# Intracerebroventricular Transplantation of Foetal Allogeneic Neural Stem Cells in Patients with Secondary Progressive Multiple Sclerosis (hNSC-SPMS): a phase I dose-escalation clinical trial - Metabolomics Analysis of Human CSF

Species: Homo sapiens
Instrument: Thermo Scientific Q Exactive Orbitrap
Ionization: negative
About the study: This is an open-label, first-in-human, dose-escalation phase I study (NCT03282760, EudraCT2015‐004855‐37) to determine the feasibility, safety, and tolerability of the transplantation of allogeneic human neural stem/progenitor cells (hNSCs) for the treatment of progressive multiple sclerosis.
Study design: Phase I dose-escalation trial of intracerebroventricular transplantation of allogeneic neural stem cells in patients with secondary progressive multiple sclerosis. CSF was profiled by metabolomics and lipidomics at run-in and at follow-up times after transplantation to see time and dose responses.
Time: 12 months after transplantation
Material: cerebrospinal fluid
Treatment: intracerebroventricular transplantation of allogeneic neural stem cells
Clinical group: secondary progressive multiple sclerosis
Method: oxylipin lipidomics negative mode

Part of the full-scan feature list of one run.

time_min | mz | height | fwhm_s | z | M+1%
5.01 | 727.4436 | 3.1e4 | 2 | - | -
5.01 | 237.0436 | 2.5e4 | 3 | - | -
5.01 | 253.0751 | 2.1e4 | 3 | - | -
5.01 | 419.0509 | 3.2e5 | 2 | 1 | 28
5.01 | 499.0722 | 2.6e5 | 3 | 1 | 30
5.01 | 343.0527 | 2.6e5 | 2 | 1 | 23
5.01 | 425.2581 | 2.1e5 | 3 | 1 | 20
5.01 | 441.0327 | 2.0e5 | 3 | 1 | 29
5.01 | 228.9659 | 1.6e5 | 2 | - | -
5.01 | 469.2841 | 1.5e5 | 3 | 1 | 18
5.01 | 544.3856 | 1.4e5 | 3 | 1 | 25
5.01 | 224.0322 | 1.2e5 | 7 | - | -
5.01 | 553.1272 | 8.8e4 | 3 | 1 | 41
5.01 | 271.0132 | 8.6e4 | 2 | - | -
5.01 | 377.0382 | 7.4e4 | 2 | - | -
5.01 | 302.0049 | 7.3e4 | 3 | - | -
5.01 | 463.2342 | 6.5e4 | 23 | - | -
5.01 | 303.0024 | 5.3e4 | 2 | - | -
5.01 | 347.0114 | 5.1e4 | 2 | - | -
5.01 | 162.8925 | 5.0e4 | 25 | - | -
5.01 | 417.2107 | 3.2e4 | 8 | - | -
5.01 | 526.0909 | 3.2e4 | 1 | - | -
5.01 | 229.9652 | 3.1e4 | 1 | - | -
5.01 | 503.0669 | 2.4e4 | 1 | - | -
5.01 | 303.9887 | 2.3e4 | 22 | - | -
5.01 | 124.0392 | 2.3e4 | 18 | - | -
5.01 | 253.2171 | 2.2e4 | 9 | - | -
5.01 | 134.8935 | 2.1e4 | 11 | - | -
5.02 | 255.2329 | 2.2e5 | 3 | 1 | 21
5.02 | 347.2441 | 1.3e5 | 3 | 1 | 17
5.02 | 283.2644 | 1.1e5 | 4 | 1 | 17
5.02 | 299.2017 | 8.9e4 | 2 | - | -
5.02 | 593.4538 | 8.8e4 | 3 | 1 | 31
5.02 | 248.9601 | 6.6e4 | 15 | - | -
5.02 | 227.2013 | 6.2e4 | 3 | - | -
5.02 | 323.2205 | 5.5e4 | 3 | - | -
5.02 | 213.1492 | 5.4e4 | 24 | - | -
5.02 | 452.2784 | 4.1e4 | 3 | - | -
5.02 | 446.1611 | 3.2e4 | 2 | - | -
5.02 | 125.0344 | 3.2e4 | 9 | - | -
5.02 | 351.2518 | 2.9e4 | 3 | - | -
5.02 | 187.1333 | 2.4e4 | 13 | - | -
5.02 | 241.2168 | 2.4e4 | 3 | - | -
5.02 | 197.0926 | 2.3e4 | 23 | - | -
5.02 | 367.1891 | 2.2e4 | 2 | - | -
5.03 | 227.0040 | 1.3e5 | 4 | - | -
5.03 | 634.3342 | 5.5e4 | 2 | 1 | 30
5.03 | 337.2151 | 4.4e4 | 3 | - | -
5.03 | 506.3249 | 4.1e4 | 2 | - | -
5.03 | 556.3179 | 3.8e4 | 2 | - | -
5.03 | 451.0588 | 3.4e4 | 2 | - | -
5.03 | 247.1185 | 3.4e4 | 2 | - | -
5.03 | 208.9758 | 2.4e4 | 4 | - | -
5.03 | 281.2487 | 2.4e4 | 3 | - | -
5.03 | 451.3066 | 2.3e4 | 1 | - | -
5.03 | 647.1099 | 2.8e5 | 2 | 1 | 55
5.03 | 226.0064 | 1.9e5 | 4 | 1 | 7
5.03 | 613.0752 | 7.6e4 | 3 | 1 | 50
5.03 | 222.6794 | 6.0e4 | 4 | - | -
5.03 | 429.2859 | 5.4e4 | 3 | - | -
5.03 | 653.4067 | 3.9e4 | 2 | - | -
5.03 | 238.6726 | 3.9e4 | 1 | - | -
5.03 | 159.0085 | 3.5e4 | 2 | - | -
5.03 | 674.1288 | 3.3e4 | 2 | 1 | 61
5.03 | 201.0376 | 3.1e4 | 23 | - | -
5.03 | 289.9369 | 2.6e4 | 22 | - | -
5.03 | 701.1652 | 2.5e4 | 2 | - | -
5.03 | 611.1329 | 2.1e4 | 2 | - | -
5.04 | 509.1005 | 1.1e5 | 4 | 1 | 33
5.04 | 307.0472 | 7.1e4 | 2 | - | -
5.04 | 233.0280 | 3.1e4 | 2 | - | -
5.04 | 291.0162 | 2.8e4 | 2 | - | -
5.04 | 356.1870 | 2.4e4 | 3 | - | -
5.04 | 393.1051 | 2.2e4 | 4 | - | -
5.05 | 523.0623 | 2.6e5 | 3 | 1 | 43
5.05 | 569.0677 | 1.2e5 | 3 | 1 | 43
5.05 | 559.0388 | 5.0e4 | 2 | 1 | 43
5.05 | 433.0119 | 4.6e4 | 7 | 1 | 32
5.05 | 342.2651 | 2.8e4 | 2 | - | -
5.05 | 451.0229 | 2.6e4 | 4 | - | -
5.06 | 375.0250 | 6.0e4 | 15 | - | -
5.06 | 311.0629 | 2.1e4 | 4 | - | -
5.08 | 483.0409 | 1.6e5 | 3 | 1 | 40
5.08 | 537.0960 | 8.2e4 | 3 | 1 | 42
5.08 | 507.0308 | 6.4e4 | 4 | 1 | 43
5.08 | 502.3753 | 3.7e4 | 3 | - | -
5.08 | 167.0817 | 2.7e4 | 23 | - | -
5.08 | 551.1121 | 2.3e4 | 3 | - | -
5.09 | 531.3176 | 7.5e4 | 2 | 1 | 29
5.09 | 641.0166 | 4.1e4 | 3 | 1 | 57
5.10 | 347.0113 | 2.1e5 | 3 | 1 | 22
5.10 | 602.0892 | 1.5e5 | 4 | 1 | 54
5.10 | 699.0768 | 1.2e5 | 5 | 1 | 72
5.10 | 507.0020 | 1.0e5 | 4 | 1 | 37
5.10 | 306.9612 | 7.5e4 | 3 | - | -
5.10 | 561.0573 | 5.7e4 | 4 | 1 | 46
5.10 | 589.0701 | 3.8e4 | 3 | 1 | 47
5.10 | 533.0055 | 3.1e4 | 2 | - | -
5.10 | 643.0584 | 2.7e4 | 3 | - | -
5.10 | 342.9601 | 2.6e4 | 2 | - | -
5.10 | 358.9933 | 2.5e4 | 4 | - | -
5.10 | 105.0445 | 2.3e4 | 23 | - | -
5.10 | 389.0585 | 2.3e4 | 3 | - | -
5.10 | 607.0670 | 2.2e4 | 2 | - | -
5.10 | 537.0773 | 2.1e4 | 2 | - | -
5.10 | 539.0936 | 2.2e5 | 3 | 1 | 44
5.10 | 232.9244 | 1.9e5 | 3 | - | -
5.10 | 418.9591 | 1.2e5 | 3 | 1 | 38
5.10 | 274.9718 | 1.2e5 | 3 | - | -
5.10 | 672.1006 | 1.2e5 | 3 | 1 | 69
5.10 | 731.0667 | 8.2e4 | 3 | 1 | 71
5.10 | 491.0904 | 8.1e4 | 3 | 1 | 47
5.10 | 393.0169 | 7.8e4 | 3 | 1 | 21
5.10 | 623.1262 | 7.3e4 | 4 | - | -
5.10 | 581.0471 | 5.3e4 | 3 | 1 | 57
5.10 | 564.3445 | 4.9e4 | 2 | 1 | 49
5.10 | 317.0187 | 2.7e4 | 3 | - | -
5.10 | 490.9982 | 2.5e4 | 2 | - | -
5.10 | 234.9214 | 2.5e4 | 2 | - | -
5.11 | 419.0510 | 3.3e5 | 3 | 1 | 29
5.11 | 453.0367 | 2.7e5 | 3 | 1 | 20
5.11 | 671.1002 | 1.6e5 | 3 | - | -
5.11 | 465.0562 | 1.4e5 | 3 | 1 | 31
5.11 | 667.0483 | 1.2e5 | 3 | 1 | 54
5.11 | 653.0865 | 8.8e4 | 3 | 1 | 46
5.11 | 305.9635 | 8.4e4 | 3 | - | -
5.11 | 643.1415 | 6.8e4 | 4 | 1 | 57
5.11 | 627.1091 | 5.7e4 | 4 | 1 | 53
5.11 | 448.0471 | 4.3e4 | 2 | - | -
5.11 | 527.0210 | 3.7e4 | 3 | - | -
5.11 | 624.1084 | 3.2e4 | 2 | - | -
5.11 | 615.1102 | 3.1e4 | 3 | 1 | 48
5.11 | 713.0538 | 2.6e4 | 4 | - | -
5.11 | 478.2940 | 2.4e4 | 3 | - | -
5.11 | 563.0362 | 2.4e4 | 3 | - | -
5.11 | 509.0109 | 3.1e5 | 3 | 1 | 41
5.11 | 645.0663 | 1.7e5 | 3 | 1 | 53
5.11 | 350.9698 | 1.3e5 | 3 | 1 | 25
5.11 | 701.4276 | 5.8e4 | 2 | 1 | 37
5.11 | 539.0130 | 4.3e4 | 3 | - | -
5.11 | 233.9240 | 2.9e4 | 3 | - | -
5.11 | 607.0004 | 2.8e4 | 2 | - | -
5.11 | 471.0250 | 2.8e4 | 3 | - | -
5.11 | 525.0414 | 2.7e4 | 8 | - | -
5.11 | 238.6735 | 2.6e4 | 6 | - | -
5.11 | 639.1269 | 2.5e4 | 5 | - | -
5.11 | 576.9978 | 2.4e4 | 3 | - | -
5.12 | 655.4220 | 2.7e5 | 3 | 1 | 43
5.12 | 725.3233 | 6.1e4 | 3 | 1 | 33
5.12 | 698.2869 | 3.6e4 | 2 | 1 | 57
5.12 | 316.0573 | 2.6e4 | 3 | - | -
5.12 | 671.2682 | 3.0e5 | 3 | 1 | 36
5.12 | 635.0373 | 1.8e5 | 3 | 1 | 49
5.12 | 315.0581 | 1.5e5 | 3 | - | -
5.12 | 659.0274 | 1.3e5 | 4 | 1 | 56
5.12 | 647.1095 | 1.2e5 | 3 | 1 | 63
5.12 | 689.0920 | 3.3e4 | 4 | 1 | 39
5.12 | 701.1655 | 3.0e4 | 3 | - | -
5.12 | 611.1333 | 2.7e4 | 3 | - | -
5.13 | 624.1295 | 3.3e4 | 4 | - | -
5.13 | 449.3125 | 2.2e4 | 21 | - | -
5.14 | 257.2123 | 3.1e4 | 4 | - | -
5.14 | 374.0628 | 2.9e4 | 2 | - | -
5.14 | 333.1382 | 9.4e4 | 2 | 1 | 20
5.14 | 369.1411 | 8.3e4 | 3 | 1 | 25
5.14 | 415.1467 | 3.3e4 | 3 | - | -
5.15 | 583.2566 | 6.5e4 | 3 | 1 | 41
5.16 | 613.0755 | 5.6e4 | 4 | 1 | 54
5.16 | 553.0363 | 2.6e4 | 4 | 1 | 44
5.17 | 351.2213 | 1.2e5 | 3 | 1 | 19
5.18 | 363.2215 | 1.3e5 | 3 | 1 | 18
5.18 | 359.0105 | 4.2e4 | 3 | - | -
5.18 | 657.1608 | 3.1e4 | 8 | - | -
5.18 | 713.3234 | 2.3e4 | 2 | - | -
5.19 | 597.0813 | 2.3e5 | 3 | 1 | 56
5.19 | 271.2281 | 1.1e5 | 3 | 1 | 18
5.19 | 643.0868 | 9.1e4 | 2 | 1 | 47
5.19 | 353.2159 | 6.0e4 | 6 | 1 | 22
5.19 | 559.0391 | 5.6e4 | 3 | 1 | 45
5.19 | 431.1236 | 5.1e4 | 6 | 1 | 32
5.19 | 433.0112 | 5.0e4 | 3 | 1 | 34
5.19 | 299.2593 | 3.8e4 | 4 | - | -
5.19 | 633.0579 | 3.5e4 | 3 | 1 | 48
5.19 | 384.2759 | 3.3e4 | 2 | - | -
5.19 | 443.3016 | 3.0e4 | 3 | - | -
5.19 | 477.3701 | 2.6e4 | 2 | - | -
5.20 | 569.0676 | 4.5e4 | 3 | 1 | 54
5.20 | 451.0229 | 2.3e4 | 2 | - | -
5.20 | 365.0347 | 2.1e4 | 2 | - | -
5.21 | 531.3177 | 6.0e4 | 3 | 1 | 32
5.22 | 733.1375 | 1.6e5 | 2 | 1 | 63
5.22 | 723.1085 | 4.4e4 | 2 | 1 | 65
5.22 | 116.9196 | 2.8e4 | 8 | - | -
5.23 | 387.0612 | 3.0e5 | 3 | 1 | 30
5.24 | 300.0256 | 2.5e5 | 5 | - | -
5.24 | 301.0233 | 1.9e5 | 6 | - | -
5.24 | 341.0736 | 2.5e4 | 2 | - | -
5.24 | 302.0223 | 2.4e4 | 3 | - | -
5.25 | 395.2471 | 7.7e4 | 2 | 1 | 23
5.25 | 573.0907 | 6.4e4 | 2 | 1 | 44
5.28 | 316.0579 | 1.7e5 | 3 | - | -
5.28 | 582.6058 | 1.2e5 | 3 | - | -
5.28 | 165.2613 | 2.8e5 | 2 | - | -
5.28 | 239.6695 | 2.5e5 | 2 | - | -
5.28 | 164.8175 | 2.5e5 | 2 | - | -
5.28 | 223.6762 | 2.4e5 | 3 | - | -
5.28 | 150.9877 | 1.7e5 | 3 | - | -
5.28 | 224.6710 | 1.6e5 | 3 | - | -
5.28 | 659.0260 | 1.2e5 | 3 | - | -
5.29 | 164.8202 | 2.3e5 | 3 | - | -
5.29 | 243.0353 | 1.7e5 | 3 | - | -
5.29 | 282.9945 | 1.6e5 | 3 | - | -
5.29 | 639.1824 | 1.5e5 | 3 | - | -
5.29 | 224.6750 | 1.3e5 | 3 | - | -
5.29 | 109.0393 | 1.2e5 | 3 | - | -
5.29 | 118.9612 | 1.1e5 | 3 | - | -
5.29 | 133.0678 | 1.1e5 | 3 | - | -
5.29 | 167.0192 | 1.9e5 | 3 | - | -
5.29 | 221.0485 | 1.8e5 | 2 | - | -
5.30 | 301.0411 | 2.5e5 | 2 | - | -
5.30 | 576.1072 | 2.3e5 | 4 | 1 | 47
5.30 | 391.0193 | 2.1e5 | 3 | - | -
5.30 | 598.1303 | 1.5e5 | 3 | - | -
5.30 | 281.0149 | 8.7e4 | 3 | - | -
5.30 | 242.0387 | 1.2e5 | 1 | - | -
5.30 | 103.0387 | 1.2e5 | 17 | - | -
5.30 | 449.3119 | 8.8e4 | 3 | - | -
5.31 | 553.1097 | 1.9e5 | 2 | - | -
5.31 | 599.1140 | 1.3e5 | 3 | - | -
5.31 | 126.0548 | 7.6e4 | 3 | - | -
5.31 | 509.0642 | 2.7e5 | 3 | - | -
5.31 | 592.0841 | 1.2e5 | 3 | - | -
5.31 | 436.0824 | 9.7e4 | 5 | - | -
5.31 | 389.0579 | 7.8e4 | 2 | - | -
5.31 | 433.0665 | 6.4e4 | 2 | - | -
5.32 | 567.0888 | 2.6e5 | 4 | 1 | 54
5.32 | 431.0326 | 1.9e5 | 7 | - | -
5.32 | 377.0035 | 9.3e4 | 2 | - | -
5.32 | 171.1018 | 9.0e4 | 18 | - | -
5.33 | 433.0111 | 1.0e5 | 2 | - | -
5.33 | 495.0487 | 1.0e5 | 3 | - | -
5.33 | 575.0703 | 9.8e4 | 2 | 1 | 49
5.33 | 297.2439 | 9.3e4 | 2 | - | -
5.33 | 171.0266 | 7.0e4 | 5 | - | -
5.33 | 340.2035 | 6.8e4 | 3 | - | -
5.33 | 213.1491 | 4.4e4 | 17 | - | -
5.33 | 311.0995 | 3.2e4 | 5 | - | -
5.33 | 607.4698 | 1.0e5 | 3 | 1 | 47
5.33 | 595.1016 | 9.2e4 | 2 | 1 | 51
5.33 | 378.2761 | 7.7e4 | 16 | - | -
5.33 | 326.1877 | 7.7e4 | 16 | - | -
5.33 | 649.0887 | 7.1e4 | 2 | - | -
5.33 | 248.9601 | 6.4e4 | 15 | - | -
5.33 | 433.0297 | 4.5e4 | 4 | - | -
5.33 | 451.0232 | 4.3e4 | 2 | - | -
5.33 | 731.1768 | 3.8e4 | 4 | - | -
5.34 | 164.8946 | 2.3e4 | 13 | - | -
5.35 | 300.0254 | 2.9e5 | 3 | - | -
5.35 | 301.0232 | 2.3e5 | 3 | - | -
5.35 | 729.1786 | 5.7e4 | 17 | - | -
5.35 | 299.2588 | 5.5e4 | 3 | - | -
5.35 | 162.0187 | 3.1e4 | 3 | - | -
5.35 | 133.0396 | 3.1e4 | 6 | - | -
5.35 | 160.8918 | 4.0e4 | 16 | - | -
5.35 | 732.0673 | 3.0e4 | 4 | 1 | 65
5.35 | 201.0376 | 2.9e4 | 14 | - | -
5.35 | 129.9746 | 2.4e4 | 14 | - | -
5.35 | 183.0767 | 2.3e4 | 1 | - | -
5.35 | 114.9328 | 2.2e4 | 6 | - | -
5.36 | 112.9843 | 3.0e5 | 13 | - | -
5.36 | 137.0709 | 5.6e4 | 17 | - | -
5.36 | 143.0452 | 5.3e4 | 17 | - | -
5.36 | 162.8925 | 5.3e4 | 17 | - | -
5.36 | 557.0593 | 4.7e4 | 2 | - | -
5.36 | 601.1116 | 3.4e4 | 3 | - | -
5.36 | 102.9554 | 2.9e4 | 16 | - | -
5.36 | 559.0573 | 2.7e4 | 2 | - | -
5.36 | 159.1017 | 2.6e4 | 15 | - | -
5.36 | 351.2514 | 2.3e4 | 2 | - | -
5.36 | 432.0323 | 6.6e4 | 4 | - | -
5.36 | 317.1062 | 5.4e4 | 5 | - | -
5.36 | 123.0551 | 4.2e4 | 16 | - | -
5.36 | 143.0703 | 4.2e4 | 17 | - | -
5.36 | 316.9483 | 3.8e4 | 6 | - | -
5.36 | 323.2207 | 3.3e4 | 3 | - | -
5.37 | 154.0863 | 3.5e4 | 17 | - | -
5.37 | 215.1284 | 2.2e4 | 5 | - | -
5.37 | 255.1964 | 2.2e4 | 15 | - | -
5.37 | 379.2686 | 3.8e4 | 14 | - | -
5.37 | 660.0281 | 3.7e4 | 3 | - | -
5.37 | 121.0395 | 3.1e4 | 16 | - | -
5.37 | 599.3208 | 2.4e4 | 2 | - | -
5.38 | 437.0251 | 5.1e4 | 3 | 1 | 35
5.38 | 259.1184 | 2.4e4 | 2 | - | -
5.39 | 589.0868 | 1.5e5 | 2 | 1 | 44
5.39 | 433.0666 | 7.0e4 | 3 | 1 | 36
5.39 | 535.0985 | 4.4e4 | 2 | 1 | 47
5.39 | 643.1413 | 4.4e4 | 3 | 1 | 61
5.39 | 555.1064 | 2.9e4 | 2 | - | -
5.39 | 683.0927 | 2.7e4 | 3 | - | -
5.39 | 616.1050 | 2.6e4 | 2 | - | -
5.39 | 509.0643 | 2.5e5 | 3 | 1 | 42
5.39 | 689.0927 | 1.0e5 | 3 | 1 | 61
5.39 | 553.1097 | 9.3e4 | 2 | - | -
5.39 | 467.0526 | 5.1e4 | 3 | - | -
5.39 | 525.0788 | 2.5e4 | 4 | - | -
5.40 | 418.9583 | 2.1e5 | 2 | 1 | 34
5.40 | 531.0465 | 1.3e5 | 3 | 1 | 40
5.40 | 391.0195 | 1.3e5 | 3 | 1 | 28
5.40 | 713.0534 | 1.2e5 | 3 | 1 | 53
5.40 | 759.0437 | 9.1e4 | 3 | 1 | 55
5.40 | 662.0560 | 6.2e4 | 3 | 1 | 35
5.40 | 527.0207 | 4.2e4 | 2 | 1 | 49
5.40 | 318.9801 | 3.8e4 | 3 | - | -
5.40 | 453.1626 | 3.6e4 | 3 | - | -
5.40 | 491.0900 | 3.3e4 | 6 | - | -
5.40 | 689.0305 | 3.2e4 | 2 | 1 | 59
5.40 | 703.0244 | 3.1e4 | 2 | 1 | 65
5.40 | 657.0191 | 2.9e4 | 2 | - | -
5.40 | 224.0321 | 1.2e5 | 9 | - | -
5.40 | 735.0355 | 4.7e4 | 3 | 1 | 50
5.40 | 576.9974 | 3.8e4 | 2 | 1 | 48
5.40 | 181.0975 | 2.5e4 | 8 | - | -
5.41 | 497.0930 | 1.2e5 | 13 | 1 | 47
5.41 | 447.0815 | 3.0e4 | 6 | - | -
5.41 | 659.0824 | 2.4e4 | 7 | 1 | 48
5.42 | 439.2831 | 5.1e4 | 3 | - | -
5.43 | 271.2280 | 1.3e5 | 3 | 1 | 20
5.43 | 433.0113 | 1.2e5 | 4 | - | -
5.43 | 471.3804 | 5.4e4 | 3 | 1 | 35
5.43 | 569.0674 | 2.8e4 | 4 | - | -
5.43 | 649.0891 | 1.0e5 | 4 | 1 | 53
5.43 | 451.0229 | 9.2e4 | 4 | 1 | 39
5.43 | 489.2779 | 4.5e4 | 4 | 1 | 31
5.43 | 591.0496 | 4.0e4 | 3 | 1 | 43
5.43 | 435.0080 | 3.3e4 | 4 | - | -
5.43 | 773.0953 | 2.7e4 | 3 | 1 | 74
5.43 | 654.4593 | 2.4e4 | 6 | - | -
5.44 | 493.0697 | 1.0e5 | 5 | 1 | 33
5.44 | 434.0113 | 6.1e4 | 3 | - | -
5.44 | 365.2370 | 3.5e4 | 3 | - | -
5.44 | 369.3009 | 3.1e4 | 3 | - | -
5.44 | 575.0877 | 2.4e4 | 4 | - | -
5.45 | 595.1018 | 1.9e5 | 4 | 1 | 54
5.45 | 457.3175 | 4.2e4 | 3 | - | -
5.45 | 537.1142 | 3.1e4 | 4 | 1 | 41
5.45 | 573.0902 | 3.1e4 | 4 | - | -
5.45 | 659.4018 | 3.5e4 | 3 | 1 | 47
5.46 | 227.2013 | 1.1e5 | 3 | 1 | 20
5.47 | 295.1894 | 5.5e4 | 3 | - | -
5.47 | 302.0221 | 3.8e4 | 2 | - | -
5.47 | 541.1425 | 2.2e4 | 7 | - | -
5.47 | 785.0909 | 3.1e4 | 2 | - | -
5.48 | 490.9966 | 2.1e5 | 3 | 1 | 37
5.48 | 739.0878 | 1.6e5 | 2 | 1 | 52
5.48 | 717.1054 | 1.2e5 | 2 | 1 | 60
5.48 | 649.0355 | 9.9e4 | 2 | 1 | 46
5.48 | 734.0958 | 8.8e4 | 3 | 1 | 51
5.48 | 761.1323 | 5.3e4 | 3 | 1 | 56
5.48 | 641.1074 | 5.0e4 | 3 | 1 | 52
5.48 | 307.0471 | 4.5e4 | 3 | - | -
5.48 | 755.1335 | 3.1e4 | 2 | 1 | 63
5.48 | 105.0445 | 2.7e4 | 11 | - | -
5.48 | 721.1292 | 2.1e5 | 3 | 1 | 59
5.48 | 233.0280 | 5.0e4 | 3 | - | -
5.48 | 159.0085 | 5.0e4 | 2 | - | -
5.48 | 748.1482 | 3.0e4 | 3 | 1 | 51
5.48 | 685.4175 | 2.8e4 | 3 | - | -
5.49 | 165.0659 | 2.1e4 | 14 | - | -
5.50 | 433.3324 | 6.5e4 | 3 | 1 | 30
5.50 | 597.0807 | 3.7e4 | 4 | 1 | 48
5.50 | 568.3622 | 9.3e4 | 3 | 1 | 30
5.50 | 691.4279 | 5.6e4 | 4 | 1 | 39
5.51 | 327.2331 | 9.8e4 | 2 | 1 | 24
5.51 | 660.0272 | 7.5e4 | 3 | 1 | 57
5.51 | 731.0670 | 7.5e4 | 5 | 1 | 66
5.51 | 351.2518 | 4.7e4 | 4 | - | -
5.51 | 358.0139 | 2.7e4 | 5 | - | -
5.51 | 107.0237 | 2.4e4 | 16 | - | -
5.52 | 659.0272 | 1.1e5 | 3 | - | -
5.52 | 299.2592 | 1.0e5 | 2 | 1 | 19
5.52 | 323.2206 | 7.6e4 | 4 | - | -
5.52 | 585.5104 | 5.4e4 | 2 | 1 | 47
5.52 | 613.5417 | 3.9e4 | 2 | - | -
5.52 | 643.0859 | 3.3e4 | 3 | 1 | 63
5.52 | 443.3016 | 3.2e4 | 3 | - | -
5.53 | 297.2437 | 9.0e4 | 5 | 1 | 19
5.53 | 655.0680 | 4.6e4 | 3 | 1 | 54
5.53 | 717.4441 | 3.3e4 | 5 | 1 | 42
5.53 | 585.3652 | 2.5e4 | 3 | - | -
5.53 | 352.2858 | 2.2e4 | 2 | - | -
5.53 | 512.2371 | 2.2e4 | 15 | - | -
5.53 | 583.0280 | 2.1e4 | 2 | - | -
5.54 | 613.0761 | 2.9e5 | 2 | 1 | 51
5.54 | 651.0516 | 4.5e4 | 2 | 1 | 55
5.54 | 343.0528 | 2.5e4 | 8 | - | -
5.54 | 649.0539 | 6.7e4 | 2 | - | -
5.54 | 659.0819 | 3.4e4 | 2 | 1 | 65
5.55 | 282.9949 | 8.5e4 | 6 | - | -
5.55 | 583.1189 | 3.8e4 | 2 | - | -
